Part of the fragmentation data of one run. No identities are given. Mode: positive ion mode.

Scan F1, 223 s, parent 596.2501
large (> 20 %) | 126.0201 208.0611 227.1403 319.2387 337.2488 462.2629 463.2659
medium (5–20 %) | 159.1144 199.1457 209.1306 213.1626 227.1775 320.2436 338.2526

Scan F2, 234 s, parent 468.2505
large (> 20 %) | 285.1588 344.1731 345.1775
medium (5–20 %) | 180.1027 343.1628 346.1784 468.2493
small (≤ 5 %) | 133.1014 135.1186 156.0763 166.0818 179.0917 286.1609 287.1966

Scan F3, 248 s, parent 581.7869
large (> 20 %) | 343.1654 344.1709 570.2415 571.2444
medium (5–20 %) | 180.1008 345.1706 466.2271 552.2302 572.2377
small (≤ 5 %) | 303.1702 464.2834 467.2427 469.2592 579.3564

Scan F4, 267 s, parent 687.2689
large (> 20 %) | 180.1012 299.1385 303.1698 397.1057
medium (5–20 %) | 300.1408 304.1740 305.1830 464.2172 589.3024
small (≤ 5 %) | 181.1060 379.0936 398.1089 465.2195 562.1862

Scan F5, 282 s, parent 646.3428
large (> 20 %) | 215.1384
medium (5–20 %) | 86.0949 104.0523 120.0785 180.1022 260.1104 316.1675 328.2183 349.1391 389.1448 405.1748
small (≤ 5 %) | 303.1723 308.1087 519.1970

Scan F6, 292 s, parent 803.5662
large (> 20 %) | 341.2472 342.2505 359.2580
medium (5–20 %) | 323.2367 355.2629 360.2613 373.2733
small (≤ 5 %) | 343.2543 356.2650 374.2767 377.2677 412.3054

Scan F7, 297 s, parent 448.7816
large (> 20 %) | 429.2306 447.2413
medium (5–20 %) | 147.1153 159.1151 161.1304 355.2636 356.2631 373.2743 411.2226 430.2330 437.2718 446.2797
small (≤ 5 %) | 173.1301 446.7821

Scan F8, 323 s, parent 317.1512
large (> 20 %) | 180.1012 222.0428 240.0534 258.0637
medium (5–20 %) | 120.0781 121.0886 124.0753 138.0903 166.0869 181.1056 204.0330 210.0422 224.0578 242.0681

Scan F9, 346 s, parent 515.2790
large (> 20 %) | 109.1005 163.1456 170.0816 198.0750 241.1164 275.1058 377.1692 499.3420 500.3415 513.3152 513.3571
medium (5–20 %) | 98.0612 149.0945 283.1676

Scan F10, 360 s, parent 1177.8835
large (> 20 %) | 357.2790 358.2822
medium (5–20 %) | 339.2680 375.2895 785.5930 786.5964
small (≤ 5 %) | 359.2852 376.2931 767.5829 787.5998

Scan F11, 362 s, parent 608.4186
large (> 20 %) | 357.2793 358.2853 410.2544 447.2425 448.2440 449.2589 467.2650
medium (5–20 %) | 403.2612 410.7576 429.2308 431.2478 450.2601 465.2495 605.3624

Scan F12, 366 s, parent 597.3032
large (> 20 %) | 337.2728 338.2763
medium (5–20 %) | 95.0873 98.9849 149.1329 155.0089 263.2391
small (≤ 5 %) | 81.0691 109.1005 133.1030 173.0202 261.0322 335.0768 339.2781

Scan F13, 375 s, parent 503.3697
large (> 20 %) | 457.2332 485.3604 501.3512 503.3687
medium (5–20 %) | 195.0009 337.2730 361.2722 458.2354 467.3528 473.2005 486.3633 500.3426
small (≤ 5 %) | 199.1163 339.2629

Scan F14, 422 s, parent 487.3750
large (> 20 %) | 487.3736
medium (5–20 %) | 337.2707 342.3104 343.3110
small (≤ 5 %) | 312.3163 341.3124 357.2358 447.2527

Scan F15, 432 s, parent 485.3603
large (> 20 %) | 485.3610
small (≤ 5 %) | 483.3380

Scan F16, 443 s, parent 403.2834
large (> 20 %) | 151.0744 191.1067 311.1900
medium (5–20 %) | 135.1151 137.0444 152.0778 205.1254 329.1963 330.1992

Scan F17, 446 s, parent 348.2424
large (> 20 %) | 131.0005 149.0114 293.1785 311.1888 329.1993
medium (5–20 %) | 112.0277 167.0225 223.0484 230.1352 312.1920 330.2011
small (≤ 5 %) | 121.0984 237.2205 294.1789

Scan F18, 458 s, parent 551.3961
large (> 20 %) | 197.1193 206.1239 337.2048 374.2580 374.7593
medium (5–20 %) | 131.0006 149.0111 167.0225 243.1428 263.2366 319.1943 338.2080 355.2148 375.2597

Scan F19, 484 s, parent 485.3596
large (> 20 %) | 321.2751 485.3599
medium (5–20 %) | 322.2765
small (≤ 5 %) | 451.3022 483.3053 483.3410

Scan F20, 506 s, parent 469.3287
large (> 20 %) | 187.0351 319.2600 467.3281 469.3249
medium (5–20 %) | 172.0476 173.0591 188.0410 320.2613 341.3084 400.7888

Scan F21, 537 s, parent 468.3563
large (> 20 %) | 468.3575
medium (5–20 %) | 186.0634 305.2837
small (≤ 5 %) | 187.0689

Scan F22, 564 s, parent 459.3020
large (> 20 %) | 235.0509 291.1139 347.1781 348.1801
medium (5–20 %) | 147.1153 236.0535 253.0607 292.1168 403.2352
small (≤ 5 %) | 159.0222

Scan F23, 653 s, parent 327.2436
large (> 20 %) | 115.9633 116.9706 210.8829 215.8880 220.8670 228.8937 230.8871 233.8990 235.8955 238.8787 240.8748 243.8829 251.9100 261.8935

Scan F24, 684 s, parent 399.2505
large (> 20 %) | 262.0483 278.0818 352.6770 353.1793 353.6779
medium (5–20 %) | 115.9625 147.1168 191.1421 271.1102 280.0784 327.9858 337.9905 344.6637 354.1768

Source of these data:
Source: Mus musculus
Instrument: impact
Study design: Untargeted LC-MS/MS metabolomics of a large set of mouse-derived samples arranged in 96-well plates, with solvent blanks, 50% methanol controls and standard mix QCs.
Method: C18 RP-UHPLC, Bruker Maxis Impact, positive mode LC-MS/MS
